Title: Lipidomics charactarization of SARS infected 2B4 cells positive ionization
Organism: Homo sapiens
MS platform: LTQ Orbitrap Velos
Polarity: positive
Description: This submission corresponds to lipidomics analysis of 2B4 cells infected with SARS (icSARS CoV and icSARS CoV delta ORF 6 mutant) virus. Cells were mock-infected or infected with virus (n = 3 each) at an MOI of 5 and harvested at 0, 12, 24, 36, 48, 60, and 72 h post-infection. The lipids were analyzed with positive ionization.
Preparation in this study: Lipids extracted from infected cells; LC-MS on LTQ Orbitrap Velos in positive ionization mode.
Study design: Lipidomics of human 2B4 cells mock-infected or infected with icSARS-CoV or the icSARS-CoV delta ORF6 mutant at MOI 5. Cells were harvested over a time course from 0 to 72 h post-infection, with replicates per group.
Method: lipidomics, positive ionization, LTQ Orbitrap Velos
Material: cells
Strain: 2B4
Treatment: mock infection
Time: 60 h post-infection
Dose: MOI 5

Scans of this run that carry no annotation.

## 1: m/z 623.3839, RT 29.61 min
184.073  31, 185.077  3, 305.093  2, 343.072  12, 361.155  1, 399.135  53, 455.197  100, 511.260  97, 567.322  7

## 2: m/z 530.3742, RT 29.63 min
139.072  2, 149.096  7, 191.143  13, 206.166  7, 210.185  8, 213.068  3, 269.129  9, 300.909  4, 309.163  4, 324.184  5, 325.191  7, 326.196  3, 355.926  2, 417.218  13, 418.221  24, 473.279  38, 474.283  100, 512.484  6

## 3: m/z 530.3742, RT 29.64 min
191.098  15, 206.109  27, 210.121  2, 269.083  8, 324.175  10, 325.162  20, 331.100  2, 389.260  4, 417.278  2, 418.318  1, 460.453  3, 473.296  82, 474.293  100, 475.483  2, 495.450  2, 511.446  2, 512.435  12, 513.427  3

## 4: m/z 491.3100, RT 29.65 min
210.136  55, 210.895  1, 227.158  16, 233.111  4, 336.388  2, 337.412  1, 379.184  4, 417.333  2, 433.281  18, 434.279  100, 435.242  80, 436.306  2, 455.342  7, 472.456  9, 473.381  22, 474.448  31, 475.167  1, 482.707  1

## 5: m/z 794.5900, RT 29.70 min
184.016  57, 387.288  8, 390.310  9, 408.376  19, 495.525  11, 521.545  36, 523.503  66, 535.513  11, 537.555  6, 549.550  33, 551.539  13, 606.588  12, 607.607  62, 608.630  34, 609.605  100, 653.626  15, 776.625  52, 777.670  9

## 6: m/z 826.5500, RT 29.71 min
91.054  1, 95.085  4, 102.055  4, 104.107  1, 109.101  1, 117.069  1, 119.085  3, 123.116  1, 124.999  1, 131.085  1, 133.101  2, 184.073  100, 185.077  4, 203.179  3, 269.226  1, 341.304  20, 395.313  1, 627.534  11

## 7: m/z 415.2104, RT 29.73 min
107.049  1, 171.138  96, 172.141  7, 270.279  100, 271.282  14, 288.289  2

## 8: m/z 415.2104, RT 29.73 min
119.063  33, 127.031  2, 133.011  2, 171.122  49, 172.113  6, 247.087  1, 270.278  100, 271.271  21, 277.079  2, 288.275  1, 295.099  7, 359.173  1, 396.436  2, 397.321  3

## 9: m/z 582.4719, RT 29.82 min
270.230  2, 295.244  2, 298.282  61, 299.210  4, 311.246  3, 316.316  54, 342.412  3, 354.315  4, 372.308  100, 373.313  56, 374.319  1, 456.321  4, 508.434  2, 526.317  6, 527.288  1, 538.555  2, 564.496  57, 565.482  6

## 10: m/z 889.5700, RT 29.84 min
282.974  34, 284.002  11, 284.999  8, 505.300  19, 590.597  8, 603.594  5, 605.600  6, 607.618  17, 627.705  10, 628.583  17, 629.568  100, 647.693  6, 690.671  4, 704.712  6, 845.715  8, 860.671  4, 871.651  46, 872.647  12

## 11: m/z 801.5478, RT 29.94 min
184.024  17, 185.011  2, 203.086  7, 219.121  100, 219.895  3, 482.369  2, 504.168  2, 560.271  3, 580.450  5, 581.453  4, 616.415  6, 620.480  5, 621.535  5, 728.357  9, 765.612  2, 782.633  8, 783.641  18, 784.535  29

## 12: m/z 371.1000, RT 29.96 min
91.057  19, 95.085  3, 103.880  2, 111.044  3, 137.136  1, 149.045  2, 167.052  2, 191.082  1, 209.244  2, 266.997  4, 268.978  6, 281.050  3, 285.009  100, 299.061  5, 314.315  2, 339.038  2, 355.069  40, 361.057  1

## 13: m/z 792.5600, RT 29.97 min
184.033  1, 605.609  14, 606.642  19, 607.598  100, 608.298  4, 774.615  2

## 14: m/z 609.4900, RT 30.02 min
141.054  2, 209.117  1, 237.112  5, 281.138  4, 298.310  100, 299.313  33, 337.201  6, 338.204  2, 497.244  1, 590.477  6, 591.480  5, 609.492  66

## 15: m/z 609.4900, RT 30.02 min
237.075  1, 281.105  2, 298.297  100, 299.301  30, 337.166  6, 338.184  2, 371.033  1, 552.511  1, 553.371  7, 590.519  19, 591.525  14, 609.498  25

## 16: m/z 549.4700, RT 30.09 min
95.085  1, 109.101  1, 219.174  10, 220.177  6, 270.279  32, 271.282  22, 288.289  1, 289.293  1, 305.211  2, 306.214  2, 338.232  1, 493.407  1, 549.470  100

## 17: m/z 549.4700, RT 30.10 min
211.156  1, 219.151  22, 220.130  12, 237.175  3, 239.223  1, 265.201  1, 270.263  100, 271.264  80, 288.241  1, 305.198  9, 306.211  8, 313.281  4, 437.258  2, 492.501  5, 493.368  34, 531.484  9, 532.593  2, 540.855  2

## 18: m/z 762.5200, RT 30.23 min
184.031  45, 185.005  6, 186.002  2, 507.494  2, 563.646  3, 577.562  100, 578.504  2, 605.654  2, 621.626  3, 743.787  1, 744.642  83, 745.653  2

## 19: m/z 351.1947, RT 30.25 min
121.072  3, 123.087  3, 225.183  5, 239.148  12, 253.237  3, 267.128  13, 277.205  6, 281.130  25, 293.313  3, 295.123  100, 305.269  8, 307.220  4, 309.280  3, 315.228  9, 323.173  7, 333.261  66, 334.267  4, 335.248  3

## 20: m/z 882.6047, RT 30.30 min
183.993  16, 283.057  11, 544.490  10, 600.675  10, 621.642  8, 622.531  60, 627.565  16, 669.612  9, 683.682  12, 697.663  9, 784.763  9, 795.592  20, 823.527  7, 836.704  6, 847.062  8, 847.816  6, 864.576  100, 865.769  20

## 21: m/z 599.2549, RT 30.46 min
203.108  2, 225.165  37, 269.189  4, 311.346  1, 313.250  55, 314.275  2, 340.000  19, 343.312  2, 367.354  1, 542.412  4, 543.427  7, 570.523  1, 580.630  5, 582.138  100, 582.767  3

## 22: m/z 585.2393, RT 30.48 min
211.141  30, 269.139  3, 270.246  4, 297.120  5, 298.267  11, 299.294  5, 325.154  2, 339.989  20, 374.319  2, 473.275  2, 528.366  7, 529.351  20, 539.428  2, 548.656  3, 549.459  3, 566.459  18, 567.609  44, 568.263  100

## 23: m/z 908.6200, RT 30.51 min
283.033  21, 284.203  7, 287.045  7, 340.215  6, 578.543  6, 626.578  17, 647.575  8, 648.511  100, 649.409  7, 650.780  11, 666.599  8, 767.754  7, 768.624  6, 821.684  6, 879.686  13, 890.691  38, 891.738  8, 908.612  32

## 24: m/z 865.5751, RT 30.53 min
481.176  2, 505.336  6, 566.664  3, 570.437  4, 605.596  5, 652.554  3, 654.597  15, 658.734  3, 679.730  7, 680.624  100, 695.588  4, 764.644  3, 778.623  9, 806.638  2, 829.608  2, 847.584  21, 848.613  8, 854.771  2

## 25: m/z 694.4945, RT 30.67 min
95.086  5, 109.866  4, 184.073  100, 185.076  10, 206.835  5, 233.191  5, 234.880  5, 251.741  5, 305.148  5, 311.296  6, 351.181  5, 432.488  4, 483.071  5, 495.267  15, 529.488  5, 612.215  4, 636.787  5, 689.729  5

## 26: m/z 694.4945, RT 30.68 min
184.099  26, 184.981  4, 301.267  4, 309.236  4, 319.316  9, 337.260  22, 352.238  2, 355.434  4, 524.426  3, 526.331  3, 532.559  4, 582.293  4, 607.426  100, 637.396  4, 638.524  24, 659.498  4, 676.524  28, 677.643  4

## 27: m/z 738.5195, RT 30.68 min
104.106  1, 132.138  53, 138.839  1, 155.010  4, 184.073  100, 185.076  11, 186.078  4, 212.170  1, 218.102  4, 248.182  1, 262.029  1, 266.283  2, 307.944  2, 362.341  1, 364.260  3, 375.252  3, 561.012  1, 738.514  2

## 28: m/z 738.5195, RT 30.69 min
184.023  100, 185.066  15, 186.030  7, 218.063  7, 263.261  7, 264.312  6, 283.218  5, 364.244  26, 375.229  70, 378.299  12, 475.453  7, 553.479  9, 597.495  55, 640.561  6, 682.445  12, 702.571  7, 720.504  90, 721.489  16

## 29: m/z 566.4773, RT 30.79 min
209.186  1, 270.260  2, 272.343  2, 295.165  13, 298.284  83, 312.273  1, 316.294  17, 342.335  1, 356.259  6, 439.432  2, 440.333  4, 509.441  4, 510.398  9, 528.425  3, 530.390  4, 531.555  1, 548.489  100, 549.427  7

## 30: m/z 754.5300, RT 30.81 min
184.022  100, 185.021  28, 186.000  12, 392.397  1, 469.328  2, 470.432  1, 481.498  2, 495.546  2, 509.468  4, 523.519  1, 537.684  1, 613.556  7, 656.668  2, 695.555  6, 698.456  2, 736.629  9, 737.695  3

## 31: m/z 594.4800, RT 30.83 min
184.044  28, 185.105  5, 238.220  6, 298.277  15, 299.339  10, 312.281  15, 340.172  8, 453.479  11, 509.458  28, 534.472  11, 535.462  7, 537.358  7, 538.357  31, 547.542  31, 575.553  9, 576.519  100, 577.532  33, 585.386  10

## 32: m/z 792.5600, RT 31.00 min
184.030  2, 605.597  14, 606.626  19, 607.588  100, 608.224  4, 651.577  1, 774.611  2

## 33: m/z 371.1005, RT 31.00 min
91.057  17, 129.055  1, 149.045  3, 167.055  1, 259.132  2, 266.998  5, 268.978  8, 281.051  4, 285.009  100, 299.061  7, 314.187  7, 315.190  4, 339.037  2, 355.069  23, 355.227  2

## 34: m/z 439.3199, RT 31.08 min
187.151  3, 233.121  15, 234.145  2, 243.135  6, 271.128  3, 299.189  4, 327.129  13, 355.308  3, 381.277  2, 382.292  13, 383.235  100, 384.212  8, 395.320  3, 403.351  2, 411.341  2, 420.371  5, 421.362  22, 422.463  4

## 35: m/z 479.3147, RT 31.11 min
95.085  2, 109.101  2, 123.118  1, 125.000  1, 149.132  1, 184.074  2, 226.253  5, 227.255  2, 233.153  2, 259.170  2, 267.174  2, 349.180  9, 367.108  31, 367.190  100, 419.253  2, 422.330  1, 423.171  26, 423.267  4

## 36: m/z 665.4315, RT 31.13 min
387.195  1, 443.302  8, 499.357  6, 553.362  5, 591.404  13, 609.416  62, 647.500  100, 648.748  1

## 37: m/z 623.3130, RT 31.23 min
184.045  2, 249.225  3, 267.229  56, 313.267  1, 321.987  28, 357.018  2, 511.290  11, 567.343  100, 568.046  4, 604.612  2, 606.228  81, 606.929  3

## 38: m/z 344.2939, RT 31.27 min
175.142  6, 189.176  7, 258.308  5, 269.338  9, 270.292  23, 284.265  5, 287.218  7, 288.347  100, 289.176  8, 298.330  55, 302.222  6, 308.359  7, 325.273  27, 326.258  70, 327.287  76, 328.131  15, 329.260  97, 330.294  50

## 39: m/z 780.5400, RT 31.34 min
184.018  100, 185.006  17, 186.026  7, 420.258  3, 509.543  6, 535.554  3, 537.466  5, 593.453  6, 595.605  2, 621.484  6, 622.459  7, 639.601  10, 650.463  6, 666.549  2, 721.536  3, 734.495  3, 762.592  13, 763.610  3

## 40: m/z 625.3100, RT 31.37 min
203.179  3, 267.216  46, 268.259  17, 269.245  23, 322.042  14, 323.025  6, 324.026  17, 339.306  69, 341.281  27, 512.394  4, 513.275  6, 533.370  5, 568.395  41, 569.371  51, 578.523  4, 606.707  6, 607.699  45, 608.323  100

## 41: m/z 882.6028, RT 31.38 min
184.116  7, 283.039  21, 557.698  10, 600.611  11, 609.561  8, 621.644  14, 622.613  100, 623.671  12, 627.695  9, 683.624  13, 697.544  15, 777.686  12, 779.661  8, 795.537  39, 846.887  9, 847.734  13, 864.572  85, 865.605  25

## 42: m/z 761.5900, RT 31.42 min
184.011  100, 185.016  16, 475.363  2, 496.349  1, 506.443  25, 507.420  13, 522.443  4, 523.447  6, 576.560  4, 578.527  1, 605.674  1, 606.668  2, 607.586  11, 620.622  3, 743.643  10, 744.646  2

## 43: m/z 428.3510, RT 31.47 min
177.173  1, 185.206  2, 242.974  17, 270.310  5, 288.279  27, 289.296  1, 299.164  63, 309.308  7, 311.321  11, 316.340  4, 318.905  8, 341.075  12, 355.060  100, 355.744  3, 372.314  6, 392.400  2, 410.470  24, 411.369  20

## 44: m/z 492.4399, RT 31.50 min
270.229  100, 271.216  4, 286.208  7, 310.216  15, 419.316  4, 435.198  4, 436.289  34, 473.505  5, 474.477  28, 475.314  97

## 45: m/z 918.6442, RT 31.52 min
399.170  13, 455.217  11, 511.297  25, 563.875  2, 565.206  100, 566.141  1, 567.367  5, 620.077  3, 621.233  95, 622.186  2, 623.402  7, 676.120  3, 677.289  59, 677.928  2, 733.238  16, 900.623  3

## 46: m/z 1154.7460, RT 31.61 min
563.281  4, 579.251  12, 635.393  9, 675.378  5, 691.382  14, 731.527  6, 744.425  5, 745.402  96, 747.488  13, 801.335  100, 803.443  7, 839.494  4, 857.378  72, 859.539  8, 895.538  7, 913.495  31, 951.603  11, 969.574  10

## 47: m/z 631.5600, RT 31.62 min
163.164  4, 265.214  10, 267.224  9, 271.202  4, 273.219  10, 291.247  13, 293.255  12, 341.298  100, 342.294  23, 343.289  12, 345.331  7, 346.248  9, 347.283  21, 349.298  6, 557.571  9, 575.461  12, 613.436  16, 614.427  5

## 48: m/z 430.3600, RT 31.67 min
98.984  11, 188.079  3, 246.031  2, 259.824  2, 281.878  2, 311.294  100, 328.271  4, 329.845  2, 341.017  3, 349.709  3, 359.026  2, 360.026  6, 377.304  2, 413.072  4

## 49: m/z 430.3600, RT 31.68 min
244.108  5, 245.065  4, 300.229  23, 301.122  26, 311.286  100, 312.177  3, 318.808  4, 320.946  7, 328.339  6, 341.038  5, 342.031  12, 343.029  4, 356.251  19, 357.157  43, 374.265  3, 411.655  2, 412.417  14, 413.231  16

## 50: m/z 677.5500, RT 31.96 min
184.073  100, 185.077  28, 186.077  11, 299.187  1, 355.252  1

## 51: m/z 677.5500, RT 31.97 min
184.019  100, 184.996  32, 186.062  15, 473.210  1, 617.468  2, 621.413  15, 659.576  20, 660.573  2

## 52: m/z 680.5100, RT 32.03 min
125.000  1, 184.073  100, 185.077  27, 186.077  13, 262.253  2

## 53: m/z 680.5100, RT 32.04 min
184.022  100, 185.006  31, 186.010  11, 500.524  1, 623.439  1, 624.424  7, 662.506  2

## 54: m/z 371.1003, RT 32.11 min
91.057  15, 111.044  2, 149.044  3, 233.154  2, 266.998  4, 268.978  8, 281.051  3, 285.009  100, 299.061  4, 315.198  1, 328.080  1, 339.038  2, 355.069  39

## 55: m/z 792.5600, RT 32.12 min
184.037  4, 605.625  14, 606.666  20, 607.593  100, 608.428  4, 651.578  4, 705.497  2, 774.626  2

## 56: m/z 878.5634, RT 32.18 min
184.012  100, 184.787  3, 536.526  8, 550.425  5, 554.554  3, 568.447  6, 577.654  10, 578.591  11, 579.584  15, 603.683  2, 604.659  8, 605.661  9, 693.629  4, 694.634  1, 791.470  2, 819.743  1, 860.700  39, 861.816  5

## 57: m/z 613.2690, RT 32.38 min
221.138  1, 239.169  51, 327.306  4, 339.971  19, 556.429  1, 557.388  3, 594.581  3, 596.190  100, 597.167  1

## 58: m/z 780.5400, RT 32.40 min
122.071  3, 124.999  2, 184.073  100, 185.077  18, 186.077  6, 233.189  2, 408.291  2, 529.356  6, 530.359  4, 547.366  13, 548.369  9

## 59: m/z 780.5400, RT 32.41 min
184.024  100, 184.997  21, 186.026  6, 529.385  14, 530.386  6, 547.391  76, 548.369  31, 548.983  1, 639.524  2, 762.630  2

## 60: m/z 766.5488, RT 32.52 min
184.025  100, 364.299  4, 377.265  6, 390.374  3, 403.288  15, 406.323  4, 495.410  5, 526.513  3, 579.589  3, 581.586  7, 583.549  3, 625.550  76, 668.502  4, 679.578  4, 706.565  3, 707.530  4, 748.595  31, 749.569  10

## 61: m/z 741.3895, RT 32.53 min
95.086  5, 97.101  2, 98.984  3, 109.101  3, 121.101  3, 123.116  3, 135.117  3, 137.000  3, 146.980  3, 155.010  29, 184.073  100, 185.077  19, 186.077  2, 211.036  13, 265.253  3, 266.255  2, 592.898  2, 617.449  5

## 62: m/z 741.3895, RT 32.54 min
184.019  53, 185.050  15, 211.109  11, 265.282  15, 266.210  13, 303.324  10, 377.334  16, 378.264  12, 401.315  11, 421.338  11, 600.536  23, 604.555  26, 605.643  31, 617.575  61, 706.503  10, 722.645  16, 723.693  77, 724.422  100

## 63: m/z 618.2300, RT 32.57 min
265.288  11, 277.155  17, 279.246  13, 280.159  34, 281.097  10, 333.324  16, 339.331  20, 341.297  94, 342.291  20, 477.352  15, 558.443  10, 559.544  10, 561.513  27, 562.403  100, 582.546  18, 599.570  53, 600.485  91, 601.271  70

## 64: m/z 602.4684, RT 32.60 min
263.179  5, 265.261  8, 313.210  9, 314.254  11, 319.299  7, 341.331  5, 342.300  5, 345.262  9, 439.350  4, 476.410  6, 515.391  4, 545.464  4, 546.374  9, 567.490  4, 570.520  100, 584.334  18, 585.380  8, 593.388  4

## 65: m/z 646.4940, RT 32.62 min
132.078  8, 184.012  5, 233.214  2, 307.257  3, 337.217  10, 341.296  2, 353.031  2, 535.327  10, 548.744  3, 589.554  2, 590.435  4, 591.380  100, 600.476  7, 611.560  2, 627.564  4, 628.530  15, 629.506  9, 637.523  4

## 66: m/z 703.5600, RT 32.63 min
184.034  100, 185.037  25, 186.071  10, 365.416  1, 476.246  1, 626.655  2, 644.616  1, 659.547  3, 685.607  14

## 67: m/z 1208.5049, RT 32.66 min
684.897  22, 712.761  26, 723.643  31, 725.719  27, 727.653  21, 731.513  19, 782.646  20, 783.564  45, 893.449  38, 895.742  23, 949.351  100, 960.867  19, 1030.726  23, 1059.750  20, 1108.049  22, 1168.298  85, 1190.479  73, 1191.187  39

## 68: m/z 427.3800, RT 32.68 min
110.985  2, 129.000  10, 141.044  2, 185.061  52, 203.054  18, 269.119  70, 270.180  4, 287.144  12, 297.116  29, 315.179  100, 341.200  2, 371.252  4, 409.353  3

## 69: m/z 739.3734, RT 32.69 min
93.070  2, 95.085  4, 97.101  2, 98.984  3, 109.101  4, 121.100  5, 123.116  2, 135.116  3, 137.000  1, 155.010  26, 184.073  100, 185.077  13, 186.081  1, 211.036  16, 265.252  5, 303.267  2, 309.288  2, 401.246  4

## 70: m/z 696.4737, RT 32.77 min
109.101  2, 121.100  2, 123.031  1, 184.073  21, 185.077  4, 186.077  3, 250.252  17, 262.252  100, 280.263  7, 311.295  4, 378.276  1, 387.166  1, 471.199  2, 472.196  4, 528.252  2, 549.909  1, 584.317  2, 595.506  1

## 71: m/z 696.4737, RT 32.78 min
183.999  3, 245.151  2, 262.217  7, 272.291  2, 311.260  2, 504.467  5, 516.501  100, 517.204  3, 518.547  11, 534.522  40, 584.371  2, 633.546  2, 639.420  3, 640.413  22, 648.560  3, 678.512  5, 679.493  59, 680.202  2

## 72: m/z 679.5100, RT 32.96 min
184.013  85, 185.008  13, 417.268  3, 473.300  3, 567.359  14, 595.547  1, 607.510  1, 623.410  100, 624.125  4, 661.470  6

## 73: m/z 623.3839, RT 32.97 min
149.096  3, 307.109  1, 322.014  1, 363.171  8, 399.135  11, 403.202  1, 417.218  1, 419.234  1, 455.197  72, 459.264  1, 511.260  100, 567.322  38, 623.385  4

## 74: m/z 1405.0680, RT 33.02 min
683.643  1, 701.592  55, 702.467  4, 704.541  74, 705.426  1, 715.573  2, 718.689  7, 807.719  2, 828.617  2, 884.785  2, 887.618  100, 1345.976  2
